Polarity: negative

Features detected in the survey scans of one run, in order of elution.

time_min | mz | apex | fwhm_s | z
17.43 | 235.820 | 3.0e1 | 8 | -
17.43 | 263.161 | 2.9e1 | 4 | -
17.43 | 249.152 | 9.4e0 | 5 | -
17.44 | 700.496 | 3.5e1 | 10 | 1
17.44 | 137.895 | 2.0e1 | 6 | -
17.44 | 573.170 | 1.4e1 | 4 | -
17.44 | 1119.832 | 1.2e1 | 5 | -
17.44 | 176.840 | 6.1e0 | 4 | -
17.44 | 478.354 | 4.1e0 | 4 | -
17.44 | 138.018 | 4.1e0 | 5 | -
17.45 | 805.604 | 2.5e1 | 7 | -
17.45 | 293.178 | 2.4e1 | 9 | -
17.45 | 671.504 | 1.8e1 | 3 | -
17.45 | 195.812 | 1.5e1 | 7 | -
17.45 | 918.642 | 1.1e1 | 5 | -
17.45 | 625.473 | 1.3e1 | 4 | -
17.45 | 119.899 | 7.1e0 | 4 | -
17.46 | 668.513 | 2.1e1 | 11 | -
17.46 | 150.890 | 1.7e1 | 4 | -
17.47 | 218.823 | 4.2e1 | 12 | -
17.47 | 482.332 | 3.3e1 | 7 | -
17.47 | 452.337 | 1.8e1 | 4 | -
17.48 | 697.511 | 3.2e1 | 6 | -
17.48 | 468.318 | 2.6e1 | 5 | -
17.48 | 655.482 | 1.7e1 | 6 | -
17.48 | 178.845 | 1.1e1 | 4 | -
17.48 | 573.409 | 1.0e1 | 4 | -
17.48 | 152.888 | 8.1e0 | 3 | -
17.48 | 164.837 | 6.1e0 | 5 | -
17.49 | 887.661 | 2.0e1 | 3 | -
17.49 | 216.848 | 1.3e1 | 4 | -
17.50 | 724.561 | 7.1e0 | 3 | -
17.50 | 915.650 | 2.7e1 | 6 | 1
17.50 | 222.843 | 2.3e1 | 5 | -
17.50 | 138.896 | 1.0e1 | 7 | -
17.50 | 646.538 | 8.1e0 | 3 | -
17.50 | 1049.816 | 5.1e0 | 5 | -
17.51 | 184.863 | 2.0e1 | 9 | -
17.52 | 118.900 | 4.0e1 | 20 | -
17.52 | 407.269 | 2.7e1 | 4 | -
17.52 | 132.906 | 2.7e1 | 3 | -
17.52 | 425.100 | 1.2e1 | 4 | -
17.52 | 637.131 | 1.1e1 | 4 | -
17.52 | 302.810 | 8.1e0 | 4 | -
17.53 | 118.902 | 4.0e1 | 5 | -
17.53 | 479.336 | 2.7e1 | 8 | -
17.54 | 201.855 | 3.7e1 | 7 | -
17.54 | 132.902 | 3.5e1 | 15 | -
17.54 | 718.941 | 2.7e1 | 5 | -
17.54 | 885.684 | 2.3e1 | 5 | -
17.54 | 887.672 | 2.0e1 | 6 | -
17.54 | 277.149 | 1.3e1 | 6 | -
17.54 | 731.524 | 7.3e0 | 5 | -
17.55 | 137.893 | 1.9e1 | 7 | -
17.55 | 653.490 | 1.9e1 | 5 | -
17.56 | 139.941 | 5.1e0 | 3 | -
17.56 | 713.173 | 2.6e1 | 4 | -
17.56 | 714.516 | 1.5e1 | 5 | -
17.57 | 789.207 | 1.3e1 | 4 | -
17.57 | 169.833 | 1.2e1 | 5 | -
17.57 | 409.264 | 9.5e0 | 7 | -
17.59 | 1001.253 | 1.0e1 | 4 | -
17.60 | 222.839 | 1.7e1 | 7 | -
17.60 | 142.934 | 9.1e0 | 4 | -
17.61 | 486.278 | 2.1e1 | 7 | -
17.61 | 724.579 | 1.2e1 | 3 | -
17.61 | 1001.253 | 1.0e1 | 4 | -
17.61 | 529.424 | 4.3e1 | 7 | -
17.61 | 473.265 | 3.6e1 | 4 | -
17.61 | 212.835 | 3.6e1 | 4 | -
17.61 | 202.878 | 8.9e0 | 3 | -
17.62 | 718.953 | 2.8e1 | 10 | -
17.62 | 409.283 | 1.2e1 | 4 | -
17.63 | 325.185 | 4.0e1 | 9 | -
17.63 | 339.195 | 3.0e1 | 14 | -
17.63 | 467.324 | 3.0e1 | 3 | -
17.63 | 145.927 | 1.1e1 | 7 | -
17.64 | 463.225 | 1.6e1 | 3 | -
17.65 | 670.482 | 3.0e1 | 3 | -
17.65 | 695.528 | 1.8e1 | 2 | -
17.65 | 468.326 | 1.6e1 | 5 | -
17.66 | 102.931 | 1.1e1 | 3 | -
17.67 | 113.924 | 4.0e1 | 4 | -
17.67 | 466.348 | 2.3e1 | 4 | -
17.67 | 714.166 | 1.4e1 | 3 | -
17.67 | 696.555 | 1.2e1 | 3 | -
17.68 | 118.902 | 2.3e1 | 6 | -
17.68 | 926.242 | 1.6e1 | 2 | -
17.68 | 916.676 | 1.5e1 | 5 | -
17.68 | 712.546 | 1.1e1 | 5 | -
17.70 | 263.166 | 3.5e1 | 6 | -
17.70 | 805.600 | 3.1e1 | 8 | -
17.70 | 325.179 | 2.5e1 | 8 | -
17.70 | 201.856 | 2.4e1 | 6 | -
17.70 | 629.475 | 9.1e0 | 5 | -
17.71 | 720.460 | 3.9e1 | 4 | -
17.71 | 339.201 | 2.9e1 | 3 | -
17.71 | 709.535 | 2.3e1 | 7 | -
17.71 | 395.262 | 1.6e1 | 4 | -
17.72 | 137.896 | 1.7e1 | 6 | -
